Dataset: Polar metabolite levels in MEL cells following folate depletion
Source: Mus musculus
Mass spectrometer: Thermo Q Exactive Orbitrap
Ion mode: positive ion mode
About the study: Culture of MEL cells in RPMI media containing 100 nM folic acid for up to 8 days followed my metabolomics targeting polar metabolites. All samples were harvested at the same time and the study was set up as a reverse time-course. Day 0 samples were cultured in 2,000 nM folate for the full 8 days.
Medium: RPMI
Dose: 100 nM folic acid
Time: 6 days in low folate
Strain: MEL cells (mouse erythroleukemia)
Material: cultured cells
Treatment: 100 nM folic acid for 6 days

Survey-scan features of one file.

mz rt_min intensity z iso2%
376.129 9.47 7.8e4 - -
386.093 9.47 6.9e4 - -
133.055 9.51 7.1e5 - -
368.082 9.51 6.2e5 1 -
147.125 9.51 5.7e5 - -
177.031 9.51 4.8e5 - -
361.183 9.51 4.7e5 1 -
323.145 9.51 4.6e5 1 -
259.107 9.51 9.7e4 - -
509.084 9.51 8.6e4 - -
316.081 9.51 7.8e4 - -
314.054 9.51 7.3e4 - -
278.087 9.51 7.1e4 - -
515.094 9.51 7.0e4 - -
367.550 9.51 6.4e4 - -
258.072 9.51 6.3e4 - -
284.079 9.51 6.2e4 - -
523.071 9.53 1.8e5 - -
255.016 9.55 5.8e5 - -
207.061 9.55 4.7e5 - -
507.094 9.55 3.8e5 1 -
171.017 9.55 3.7e5 - -
483.109 9.55 3.7e5 1 -
266.087 9.55 3.3e5 - -
190.071 9.55 3.2e5 - -
331.062 9.55 2.7e5 - -
115.039 9.55 2.2e5 - -
405.143 9.55 2.0e5 - -
130.022 9.55 1.9e5 - -
70.029 9.55 1.9e5 - -
365.130 9.55 1.7e5 - -
255.059 9.55 1.7e5 - -
743.083 9.55 1.6e5 - -
373.048 9.55 1.6e5 - -
550.065 9.55 1.6e5 - -
253.065 9.55 1.5e5 - -
398.016 9.55 1.4e5 - -
287.083 9.55 1.3e5 - -
276.541 9.55 1.1e5 - -
347.039 9.55 1.0e5 - -
